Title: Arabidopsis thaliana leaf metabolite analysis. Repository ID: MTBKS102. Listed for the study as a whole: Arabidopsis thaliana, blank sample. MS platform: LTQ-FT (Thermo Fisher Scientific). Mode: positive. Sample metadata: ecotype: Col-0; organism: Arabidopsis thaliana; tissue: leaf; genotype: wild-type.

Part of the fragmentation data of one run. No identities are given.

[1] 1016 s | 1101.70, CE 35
339.09 5
391.30 5
485.30 13
486.32 9
504.23 4
607.23 10
647.27 21
648.23 7
665.24 100
666.36 22
834.30 5
891.72 7
892.42 14
1043.43 27
1044.50 6
1083.56 22
1084.61 10

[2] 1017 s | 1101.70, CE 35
485.30 10
486.27 10
504.20 5
607.20 8
647.30 16
648.32 6
665.26 100
666.26 38
667.24 5
745.30 5
859.34 4
892.31 14
893.34 5
1043.38 29
1044.42 18
1083.52 25
1084.61 12
1085.61 6

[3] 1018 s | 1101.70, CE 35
485.27 13
486.22 8
607.35 8
632.24 5
647.27 19
648.36 6
665.30 100
666.23 34
667.25 5
834.07 6
892.33 14
893.33 7
1043.43 34
1044.33 18
1083.52 17
1084.57 15
1085.58 5

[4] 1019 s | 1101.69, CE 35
339.23 5
485.38 14
486.43 8
607.26 9
632.23 5
647.24 20
648.38 8
665.26 100
666.40 25
891.67 5
892.40 10
1043.39 33
1044.55 10
1083.59 24
1084.68 12

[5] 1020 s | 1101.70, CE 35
339.28 7
485.31 14
486.33 12
504.22 5
607.40 11
632.22 4
647.34 25
648.41 5
665.27 100
666.40 36
834.36 5
891.48 5
892.37 14
1043.38 37
1044.38 6
1083.54 26
1084.55 12

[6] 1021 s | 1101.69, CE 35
339.17 5
485.20 16
486.25 10
514.19 4
607.34 12
647.34 24
648.41 5
665.26 100
666.38 32
745.43 5
834.41 5
874.17 4
891.63 8
892.43 13
1043.45 38
1044.50 7
1083.59 21
1084.68 13

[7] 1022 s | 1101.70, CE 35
339.13 5
485.32 13
486.29 9
504.19 5
607.28 8
632.20 4
647.20 22
648.31 7
665.28 100
666.37 26
745.38 4
891.69 5
892.35 11
1043.40 27
1044.42 8
1083.60 19
1084.58 13

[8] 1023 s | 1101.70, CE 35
339.13 5
485.26 11
486.28 7
607.20 12
647.23 18
648.31 8
665.22 100
666.37 31
891.74 6
892.42 12
1043.46 31
1044.48 8
1083.53 19
1084.55 12

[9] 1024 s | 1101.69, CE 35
339.16 6
485.29 12
486.34 10
504.36 4
607.31 9
647.28 19
648.28 10
665.22 100
666.22 27
891.24 5
892.35 14
1043.41 38
1044.46 8
1083.47 21
1084.53 13

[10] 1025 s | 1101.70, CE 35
339.16 7
391.23 4
485.31 15
486.30 10
607.25 10
632.34 7
647.24 25
648.30 8
665.27 100
666.28 27
833.91 4
859.56 4
891.53 5
892.38 14
1043.43 32
1044.46 11
1083.53 20
1084.65 13

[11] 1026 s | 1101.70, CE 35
339.17 6
485.31 14
486.35 12
607.40 7
632.27 5
647.33 21
648.27 6
665.27 100
666.30 24
834.26 5
892.46 12
1043.45 34
1044.41 8
1083.61 21
1084.69 12

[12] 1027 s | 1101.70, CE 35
339.23 7
485.32 13
486.24 10
607.27 9
647.22 19
648.31 6
665.29 100
666.30 22
834.23 5
891.58 6
892.37 11
1043.46 30
1044.58 5
1083.61 23
1084.65 10

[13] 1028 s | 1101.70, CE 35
339.10 6
485.24 22
486.13 10
504.17 6
607.26 13
632.33 7
647.27 26
648.25 9
665.24 100
666.33 36
834.45 5
859.47 5
891.33 6
892.29 18
1043.41 39
1044.36 10
1083.49 25
1084.57 15

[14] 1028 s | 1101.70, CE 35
339.06 6
485.31 14
486.32 11
514.25 4
607.28 9
647.31 19
648.29 6
665.24 100
666.33 25
745.23 4
892.36 12
1043.41 36
1044.38 8
1083.57 24
1084.64 11

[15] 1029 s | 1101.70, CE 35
339.25 4
485.27 15
486.29 8
504.28 4
607.30 7
647.31 20
648.43 10
665.28 100
666.32 33
834.45 6
891.39 7
892.35 15
1043.37 33
1044.44 6
1083.54 22
1084.59 11

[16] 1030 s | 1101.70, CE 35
339.19 5
485.24 13
486.35 11
607.20 9
608.31 5
632.24 5
647.24 18
648.36 7
665.31 100
666.29 20
834.12 5
891.45 7
892.46 12
893.41 4
1043.42 34
1044.41 8
1083.59 22
1084.66 11

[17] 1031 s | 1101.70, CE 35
485.24 12
486.22 10
536.14 4
607.35 9
647.26 22
648.35 5
665.26 100
666.25 32
891.43 5
892.36 15
1043.42 31
1044.50 10
1083.53 23
1084.65 12

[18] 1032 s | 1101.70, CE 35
339.21 6
485.26 12
486.24 8
607.24 9
632.29 4
647.27 25
648.36 7
665.24 100
666.27 28
892.37 13
1043.45 40
1044.46 8
1083.59 23
1084.57 13

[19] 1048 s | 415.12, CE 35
207.10 5
253.08 100

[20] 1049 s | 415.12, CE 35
207.09 6
253.07 100

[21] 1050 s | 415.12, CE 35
207.17 7
253.08 100

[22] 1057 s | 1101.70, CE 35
339.10 4
485.28 12
486.27 13
607.33 12
632.22 5
647.33 20
648.38 8
665.26 100
666.33 27
834.40 5
892.41 13
1043.42 31
1044.48 8
1083.57 24
1084.61 14

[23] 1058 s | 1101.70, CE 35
339.16 6
485.30 13
486.27 11
607.28 9
647.25 24
648.23 6
665.22 100
666.24 24
745.38 4
891.54 6
892.51 11
1043.43 35
1044.43 8
1083.55 22
1084.58 7

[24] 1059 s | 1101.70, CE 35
485.29 11
486.24 7
607.33 9
632.36 4
647.29 21
648.27 7
665.28 100
666.33 28
891.43 5
892.26 17
1043.50 31
1044.66 5
1083.58 20
1084.68 9

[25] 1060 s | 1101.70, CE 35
339.20 6
485.26 14
486.17 9
504.45 4
607.23 11
632.30 5
647.19 19
648.29 9
665.30 100
666.37 29
891.70 6
892.40 11
1043.41 31
1044.53 8
1083.63 21
1084.63 10

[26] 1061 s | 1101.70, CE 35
485.20 13
486.28 13
607.31 11
647.31 24
648.33 8
665.26 100
666.24 29
891.29 5
892.29 15
1043.38 30
1044.39 8
1083.57 21
1084.63 12

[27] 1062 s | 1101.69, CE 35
339.31 6
485.29 10
486.25 9
607.18 7
632.29 6
647.28 22
648.37 8
665.23 100
666.25 33
745.36 6
859.42 4
891.35 4
892.41 13
988.51 4
1043.45 40
1044.42 9
1083.48 24
1084.78 12

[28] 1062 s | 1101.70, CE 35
339.27 4
485.24 12
486.31 7
607.34 9
632.39 5
647.31 18
648.31 6
665.27 100
666.35 24
891.43 7
892.40 14
1043.41 31
1044.43 5
1083.52 19
1084.62 11

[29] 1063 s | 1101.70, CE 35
391.16 4
485.21 12
486.24 11
607.24 7
632.36 5
647.33 16
648.32 7
665.22 100
666.27 30
834.46 5
859.28 5
892.43 11
1043.44 32
1044.31 5
1083.56 23
1084.54 6

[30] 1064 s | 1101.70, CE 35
339.32 4
485.20 9
486.23 12
536.11 6
607.18 10
647.26 19
648.28 9
665.27 100
666.35 26
834.19 5
892.34 14
1043.34 36
1044.41 8
1083.47 23
1084.44 11
1085.10 5

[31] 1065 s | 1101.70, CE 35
339.24 7
485.15 13
486.14 9
504.17 5
607.14 7
632.30 5
647.26 20
648.31 6
665.26 100
666.29 23
834.46 5
891.45 5
892.33 11
1043.43 33
1044.39 6
1083.58 23
1084.60 9

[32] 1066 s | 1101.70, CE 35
339.27 6
485.25 9
486.21 9
607.20 8
632.27 5
647.26 20
648.29 6
665.25 100
666.32 27
745.26 5
892.18 14
1043.37 36
1044.45 9
1083.60 17
1084.50 12

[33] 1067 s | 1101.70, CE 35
339.32 5
485.30 13
486.35 9
607.24 9
632.32 5
647.32 18
648.30 9
665.30 100
666.22 23
834.44 4
891.45 6
892.29 14
893.37 4
1043.44 34
1044.51 7
1083.54 22
1084.55 10

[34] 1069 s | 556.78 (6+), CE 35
448.16 39
490.22 16
497.19 21
515.56 16
516.37 15
534.83 14
537.66 52
542.04 17
543.65 42
546.41 100
577.81 20
596.24 38
597.14 30
615.13 12
618.43 50
645.14 20
676.00 19
774.13 28

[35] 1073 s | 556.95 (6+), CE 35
448.08 31
490.30 19
497.24 18
514.79 21
515.69 22
516.59 29
531.94 16
537.94 41
543.21 33
546.29 100
592.58 17
595.91 43
596.97 37
618.56 76
628.21 17
638.61 25
676.03 31
774.55 21

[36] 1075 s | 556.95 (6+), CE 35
448.14 45
490.36 27
497.39 35
534.76 21
537.79 62
540.29 22
543.30 36
545.21 20
546.17 100
546.91 24
577.79 20
592.70 19
596.23 49
596.98 20
618.55 78
641.14 23
676.07 28
774.16 28

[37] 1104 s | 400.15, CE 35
170.15 8
238.09 100
367.06 25

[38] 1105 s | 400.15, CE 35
170.16 8
238.06 100
367.06 26

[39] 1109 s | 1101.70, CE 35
339.24 5
485.22 15
486.19 14
504.35 5
514.32 4
607.23 9
647.27 19
648.40 7
665.25 100
666.25 30
834.35 5
892.39 15
1043.45 39
1044.59 7
1083.58 24
1084.69 13

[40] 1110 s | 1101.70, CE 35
339.24 6
485.20 13
486.20 12
607.21 8
632.32 6
647.22 25
648.28 11
665.22 100
666.22 29
891.28 5
892.41 14
1043.38 35
1044.40 8
1083.47 21
1084.59 11

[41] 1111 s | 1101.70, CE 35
485.32 14
486.32 11
504.29 5
607.21 11
647.30 22
648.28 7
665.32 100
666.30 33
745.35 5
892.30 15
1043.39 29
1044.42 9
1083.56 21
1084.69 14

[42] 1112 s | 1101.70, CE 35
339.26 4
485.30 12
486.27 12
607.25 10
647.24 21
648.25 8
665.29 100
666.40 21
834.23 5
891.65 6
892.45 14
1043.42 38
1044.57 7
1083.58 23
1084.71 11

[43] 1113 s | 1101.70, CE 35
339.19 5
485.25 12
486.21 10
504.21 5
607.22 9
647.23 18
648.28 5
665.27 100
666.29 25
834.39 5
891.46 5
892.37 15
1043.37 36
1044.51 7
1083.53 21
1084.61 10

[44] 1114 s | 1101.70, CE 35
339.30 7
485.24 12
486.19 8
607.23 9
632.24 4
647.24 19
648.40 7
665.23 100
666.23 29
834.47 5
891.38 7
892.41 12
1043.41 32
1044.44 7
1083.61 26
1084.66 14

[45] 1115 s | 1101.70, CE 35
485.28 12
486.24 8
607.34 12
647.34 21
648.37 8
665.25 100
666.22 26
834.39 4
891.61 7
892.39 12
1043.37 29
1044.46 10
1083.53 20
1084.50 9

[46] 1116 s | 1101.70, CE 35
339.13 8
485.30 15
486.35 14
536.18 4
607.31 12
632.25 6
647.28 27
648.25 8
665.28 100
666.35 31
834.43 5
891.45 5
892.41 17
970.34 4
1043.34 41
1044.37 11
1083.54 26
1084.62 14

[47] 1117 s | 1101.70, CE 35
339.18 4
485.21 12
486.28 8
607.27 6
632.28 4
647.27 19
648.24 5
665.26 100
666.40 26
834.29 5
859.33 5
891.72 6
892.42 9
1043.42 29
1044.52 10
1083.52 23
1084.66 8

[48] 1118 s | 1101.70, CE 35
339.23 5
485.31 13
486.30 8
504.29 4
607.31 8
647.24 18
648.33 7
665.27 100
666.39 29
834.47 5
891.55 5
892.26 13
1043.44 36
1044.50 7
1083.61 21
1084.60 12

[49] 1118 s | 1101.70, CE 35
339.12 5
485.26 16
486.22 11
504.23 6
598.22 5
607.26 10
647.28 21
648.21 7
665.21 100
666.30 34
834.25 5
859.38 5
892.31 18
1043.50 33
1044.59 13
1083.55 21
1084.70 13

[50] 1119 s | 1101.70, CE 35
339.20 5
485.28 12
486.28 11
504.21 6
607.27 9
608.32 5
632.36 4
647.29 23
648.39 5
665.28 100
666.25 25
892.34 13
1043.41 36
1044.54 10
1083.58 21
1084.52 11

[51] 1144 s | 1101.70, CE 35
339.13 6
485.25 14
486.23 13
504.30 6
536.22 4
607.28 11
632.26 6
647.23 26
648.21 6
665.23 100
666.21 21
834.33 4
891.31 5
892.29 12
1043.36 39
1044.41 10
1083.49 27
1084.57 11

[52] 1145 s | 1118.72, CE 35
936.90 5
1092.63 9
1093.90 8
1099.03 8
1101.44 100

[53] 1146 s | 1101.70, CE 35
485.30 12
486.27 10
504.13 5
607.34 12
632.39 6
647.28 22
648.30 9
665.23 100
666.34 30
834.17 7
859.50 5
891.40 7
892.37 13
1043.38 37
1044.52 9
1083.51 23
1084.46 11

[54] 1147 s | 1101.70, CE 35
339.21 7
391.25 5
485.22 11
486.28 10
504.28 5
607.29 7
647.22 24
648.13 6
665.23 100
666.28 32
834.42 4
859.49 5
891.51 6
892.35 14
1043.37 37
1044.45 10
1083.57 25
1084.64 13

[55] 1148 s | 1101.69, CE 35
485.25 14
486.23 6
504.24 5
607.23 11
632.28 5
647.24 24
648.34 8
665.24 100
666.28 30
745.42 5
892.36 13
1043.40 38
1044.47 9
1083.46 24
1084.47 13

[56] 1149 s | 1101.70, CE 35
339.26 5
485.22 10
486.23 9
536.26 5
607.18 11
632.41 5
647.28 20
648.29 7
665.27 100
666.30 28
745.26 5
859.46 6
891.65 6
892.42 10
1043.40 32
1044.52 9
1083.58 25
1084.59 10

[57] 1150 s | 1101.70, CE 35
339.25 4
485.37 11
486.32 11
514.27 4
607.22 10
647.29 20
648.38 6
665.27 100
666.33 25
834.17 5
891.55 6
892.45 11
1043.41 31
1044.47 7
1083.51 22
1084.66 10

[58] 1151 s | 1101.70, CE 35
339.27 6
485.28 12
486.31 10
504.24 4
536.20 6
607.40 9
632.35 5
647.28 17
648.28 5
665.24 100
666.29 23
834.36 7
892.36 13
1043.42 34
1044.58 4
1083.57 20
1084.69 14

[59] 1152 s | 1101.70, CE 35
339.24 6
485.23 10
486.26 9
536.13 5
607.29 8
632.25 5
647.33 21
648.41 8
665.27 100
666.35 29
745.33 6
834.32 6
859.45 5
892.32 15
1043.38 30
1044.53 10
1083.52 23
1084.62 11

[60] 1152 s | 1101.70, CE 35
339.25 5
485.30 13
486.24 11
504.28 5
607.22 8
632.34 6
647.27 18
648.35 11
665.30 100
666.28 25
834.27 4
859.49 5
891.58 6
892.50 12
1043.42 29
1044.48 8
1083.56 23
1084.53 11
